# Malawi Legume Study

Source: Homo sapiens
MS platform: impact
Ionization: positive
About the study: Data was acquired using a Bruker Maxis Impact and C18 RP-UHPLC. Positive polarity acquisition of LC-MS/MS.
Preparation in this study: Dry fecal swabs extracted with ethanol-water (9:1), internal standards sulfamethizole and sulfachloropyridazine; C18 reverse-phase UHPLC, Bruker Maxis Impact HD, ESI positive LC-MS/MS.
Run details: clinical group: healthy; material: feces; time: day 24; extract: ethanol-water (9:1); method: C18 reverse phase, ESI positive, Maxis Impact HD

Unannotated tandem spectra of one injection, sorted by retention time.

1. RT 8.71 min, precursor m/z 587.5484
peak_mz;RA
80.945;0.06
141.091;0.06
152.963;0.06
184.889;0.17
190.900;0.06
208.910;0.07
237.216;0.06
244.172;0.08
248.862;0.08
254.046;0.07
282.812;0.07
323.114;0.06
351.733;0.08
352.799;0.10
356.276;0.06
448.732;0.07
462.350;0.08
583.878;0.09
584.383;0.11
585.278;0.10
585.488;0.06
587.554;1.00

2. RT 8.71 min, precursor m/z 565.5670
peak_mz;RA
81.033;0.17
117.090;0.16
157.102;0.08
190.903;0.07
206.141;0.07
226.877;0.09
247.831;0.07
281.291;0.17
282.276;0.69
284.811;0.11
299.310;0.12
302.207;0.11
302.725;0.10
309.326;0.19
310.311;1.00
311.315;0.19
328.344;0.07
331.216;0.09
464.308;0.09
524.351;0.07
563.379;0.18
565.562;0.71

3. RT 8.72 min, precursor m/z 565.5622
peak_mz;RA
90.976;0.12
99.036;0.07
215.150;0.09
226.968;0.07
247.830;0.08
255.049;0.07
281.298;0.18
282.281;0.59
283.282;0.26
284.289;0.07
299.301;0.14
301.702;0.07
302.209;0.08
309.324;0.17
310.311;0.78
311.314;0.28
327.336;0.17
495.334;0.07
497.005;0.07
562.324;0.07
563.357;0.08
565.566;1.00

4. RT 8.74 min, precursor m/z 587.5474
peak_mz;RA
80.949;0.04
99.062;0.03
137.109;0.03
168.038;0.02
190.897;0.03
216.139;0.03
224.881;0.02
226.950;0.03
248.858;0.03
302.216;0.03
308.291;0.02
356.272;0.02
416.777;0.03
420.779;0.02
554.391;0.03
564.405;0.02
583.079;0.03
584.540;0.03
585.414;0.03
585.471;0.03
585.859;0.03
587.550;1.00

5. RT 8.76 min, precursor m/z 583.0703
peak_mz;RA
79.054;0.39
81.028;0.47
97.101;0.41
115.086;0.41
117.091;1.00
147.116;0.37
148.021;0.43
184.893;0.45
185.156;0.37
215.124;0.45
233.175;0.75
242.169;0.55
244.166;0.80
245.229;0.52
263.235;0.48
267.155;0.39
284.850;0.40
304.971;0.47
413.148;0.40
468.319;0.52
542.997;0.40
564.376;0.47

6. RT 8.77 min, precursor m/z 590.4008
peak_mz;RA
81.033;0.04
117.091;0.08
162.907;0.02
175.135;0.04
186.125;0.05
215.144;0.03
235.153;0.02
244.165;0.06
247.833;0.02
267.176;0.03
306.290;0.02
310.307;0.03
331.228;0.02
351.238;0.02
357.888;0.02
429.284;0.02
576.572;0.02
587.455;0.02
587.548;0.77
588.392;0.03
588.554;0.43
590.401;1.00

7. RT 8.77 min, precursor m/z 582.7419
peak_mz;RA
81.028;0.42
117.089;0.45
125.132;0.68
157.100;0.31
175.135;0.37
181.161;0.35
184.886;0.37
186.125;1.00
216.929;0.31
228.829;0.35
232.953;0.33
233.167;0.52
244.163;0.71
246.068;0.36
247.843;0.55
263.236;0.60
265.266;0.35
371.247;0.35
412.771;0.46
447.289;0.35
487.755;0.43
569.066;0.33

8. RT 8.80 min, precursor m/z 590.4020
peak_mz;RA
81.029;0.03
117.090;0.05
186.123;0.04
215.148;0.02
233.175;0.04
264.269;0.03
267.179;0.04
576.577;0.03
587.397;0.02
587.550;1.00
588.400;0.04
588.552;0.55
590.401;0.97

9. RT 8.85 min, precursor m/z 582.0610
peak_mz;RA
81.021;0.47
117.087;0.83
157.071;0.46
186.121;0.51
215.143;0.57
233.174;0.67
244.165;0.93
247.815;0.46
252.831;0.46
267.848;0.60
302.210;0.56
305.894;0.75
308.840;0.44
350.717;0.47
365.131;0.62
379.232;0.43
406.750;0.43
445.290;0.44
448.297;0.51
565.581;0.60
579.355;0.54
579.655;1.00

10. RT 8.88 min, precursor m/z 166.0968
peak_mz;RA
82.944;0.03
84.047;0.05
109.074;0.04
124.087;1.00
125.070;0.12
134.065;0.04
150.066;0.04
166.095;0.96

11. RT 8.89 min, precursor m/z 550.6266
peak_mz;RA
134.118;0.01
145.085;0.02
154.017;0.02
216.934;0.01
253.170;0.01
294.251;0.01
296.323;0.03
298.312;0.02
298.350;0.11
299.350;0.03
300.354;0.02
300.789;0.02
300.918;0.02
313.955;0.02
326.949;0.02
337.171;0.02
383.896;0.02
385.191;0.02
444.789;0.02
547.374;0.02
547.481;0.03
550.631;1.00

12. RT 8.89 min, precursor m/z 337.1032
peak_mz;RA
91.059;0.03
98.060;0.03
169.039;0.07
184.892;0.03
213.112;0.03
241.081;0.03
241.118;0.02
297.151;0.03
320.148;0.03
335.141;0.02
337.106;1.00

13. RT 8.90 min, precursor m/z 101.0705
peak_mz;RA
98.046;0.07
101.070;1.00

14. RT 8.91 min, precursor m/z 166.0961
peak_mz;RA
80.949;0.03
84.961;0.04
85.038;0.07
120.078;0.04
121.078;0.07
124.087;1.00
125.072;0.04
125.112;0.04
126.103;0.04
148.076;0.04
149.085;0.05
166.097;1.00

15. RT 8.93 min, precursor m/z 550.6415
peak_mz;RA
90.979;0.10
184.890;0.18
190.889;0.11
190.914;0.14
212.041;0.12
216.921;0.10
237.215;0.14
243.939;0.13
287.992;0.14
295.898;0.10
296.334;0.19
298.348;1.00
299.355;0.20
301.139;0.11
342.766;0.11
385.172;0.13
425.766;0.17
431.235;0.10
506.068;0.12
517.776;0.10
518.876;0.10
546.716;0.14

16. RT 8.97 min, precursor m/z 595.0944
peak_mz;RA
90.977;0.09
115.075;0.10
117.091;0.23
184.889;0.07
215.145;0.22
226.957;0.09
233.183;0.09
236.237;0.59
244.169;0.09
252.269;0.08
254.248;0.33
255.250;0.07
258.888;0.19
264.270;0.53
265.273;0.16
291.220;0.16
309.329;0.08
311.311;0.07
558.555;0.10
576.493;0.07
576.575;1.00
577.572;0.49

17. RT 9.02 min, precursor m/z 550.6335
peak_mz;RA
140.068;0.02
205.091;0.01
211.043;0.01
216.917;0.02
219.211;0.01
226.970;0.01
240.089;0.01
255.235;0.01
298.350;0.08
327.175;0.01
327.209;0.01
365.801;0.01
383.016;0.01
411.401;0.01
412.752;0.01
531.338;0.01
533.518;0.01
534.506;0.02
547.350;0.01
547.495;0.01
548.549;0.01
550.629;1.00

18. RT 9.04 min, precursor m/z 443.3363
peak_mz;RA
90.984;0.13
107.965;0.07
149.133;0.09
163.070;0.08
174.062;0.06
179.032;0.07
185.886;0.07
205.045;0.06
216.914;0.06
235.050;0.06
284.812;0.05
300.050;0.07
315.091;0.07
355.214;0.06
363.977;0.06
400.249;0.08
438.660;0.07
440.346;0.09
440.510;0.07
441.207;0.08
441.364;0.08
443.339;1.00

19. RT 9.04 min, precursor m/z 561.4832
peak_mz;RA
111.079;0.05
123.043;0.05
158.960;0.14
190.904;0.06
281.301;0.14
282.280;0.60
283.280;0.06
299.312;0.05
309.325;0.10
310.313;0.36
311.316;0.06
326.876;0.07
327.339;0.22
333.270;0.07
337.238;0.06
351.187;0.05
411.272;0.07
559.380;0.28
559.453;0.08
559.519;0.45
559.859;0.06
561.484;1.00

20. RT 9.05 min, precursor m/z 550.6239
peak_mz;RA
185.888;0.01
199.133;0.01
225.189;0.01
226.954;0.01
284.823;0.01
298.300;0.01
298.346;0.12
343.219;0.01
349.276;0.02
382.987;0.01
384.730;0.01
420.893;0.01
440.900;0.01
466.982;0.01
481.934;0.01
483.006;0.02
506.667;0.01
524.988;0.02
547.375;0.02
547.841;0.01
548.518;0.01
550.629;1.00

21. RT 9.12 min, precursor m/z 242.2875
peak_mz;RA
90.976;0.06
144.099;0.04
164.107;0.05
211.124;0.11
233.900;0.06
238.875;0.04
242.285;1.00

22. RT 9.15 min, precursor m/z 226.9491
peak_mz;RA
90.976;1.00
96.087;0.05
145.956;0.08
158.965;0.41
161.968;0.11
187.088;0.07
208.133;0.05
211.129;0.05

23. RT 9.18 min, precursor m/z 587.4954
peak_mz;RA
82.945;0.05
85.103;0.06
87.042;0.07
133.085;0.05
158.963;0.07
183.051;0.05
184.887;0.05
216.920;0.14
250.859;0.06
284.820;0.06
295.204;0.06
324.918;0.06
352.794;0.07
352.914;0.14
484.982;0.05
506.673;0.05
521.235;0.06
532.467;0.06
584.392;0.07
585.391;0.06
585.481;0.39
587.500;1.00

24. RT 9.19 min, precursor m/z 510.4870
peak_mz;RA
80.945;0.08
140.069;0.08
174.942;0.06
184.884;0.10
205.038;0.06
224.236;0.08
226.947;0.08
236.211;0.06
236.241;0.18
237.243;0.11
252.267;0.13
254.247;0.15
255.248;0.07
264.269;1.00
265.275;0.17
282.278;0.19
462.463;0.07
474.469;0.08
492.478;0.90
493.479;0.20
494.492;0.13
508.586;0.19

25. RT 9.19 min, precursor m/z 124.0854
peak_mz;RA
83.060;0.02
107.060;0.01
117.968;0.01
124.086;1.00

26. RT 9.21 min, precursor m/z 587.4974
peak_mz;RA
80.948;0.17
99.037;0.06
107.086;0.06
111.078;0.04
121.874;0.07
138.063;0.04
167.089;0.06
205.997;0.06
216.922;0.15
226.949;0.06
233.027;0.05
282.888;0.05
284.810;0.05
352.800;0.05
352.892;0.07
467.555;0.06
530.031;0.10
583.875;0.05
585.273;0.05
585.394;0.06
585.484;0.39
587.496;1.00

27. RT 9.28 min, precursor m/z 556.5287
peak_mz;RA
135.117;0.09
140.065;0.06
179.177;0.05
191.182;0.06
206.143;0.09
209.194;0.06
226.956;0.07
229.220;0.15
247.244;0.24
249.107;0.06
265.229;0.08
283.263;0.14
311.293;1.00
312.296;0.24
333.272;0.17
539.549;0.06
553.343;0.11
553.846;0.12
554.406;0.07
554.874;0.13
555.025;0.08
556.532;0.06

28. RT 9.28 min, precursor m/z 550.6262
peak_mz;RA
80.946;0.02
130.914;0.01
170.030;0.01
184.873;0.01
216.897;0.01
216.920;0.04
232.972;0.01
233.184;0.01
269.251;0.01
275.708;0.01
282.285;0.01
283.155;0.01
296.325;0.02
298.348;0.11
299.340;0.03
316.856;0.01
331.084;0.01
404.907;0.02
421.339;0.01
434.982;0.01
488.343;0.01
550.630;1.00

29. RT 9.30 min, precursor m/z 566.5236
peak_mz;RA
97.101;0.10
99.078;0.06
125.098;0.08
219.213;0.06
226.949;0.09
237.218;0.11
247.239;0.13
263.237;0.05
265.255;0.14
282.277;0.17
283.263;0.24
285.283;0.05
309.322;0.06
310.310;0.15
310.341;0.05
311.298;0.43
327.347;0.11
562.480;0.05
563.433;0.13
563.492;1.00
564.503;0.18
564.714;0.19

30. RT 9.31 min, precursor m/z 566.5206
peak_mz;RA
90.978;0.05
97.064;0.05
111.116;0.07
157.125;0.07
226.949;0.05
237.219;0.09
247.242;0.06
265.254;0.19
282.282;0.25
283.264;0.23
309.329;0.07
310.287;0.05
310.313;0.10
311.293;0.52
312.293;0.06
563.375;0.09
563.495;1.00
564.384;0.07
564.500;0.20
564.597;0.05
564.713;0.37
564.970;0.05
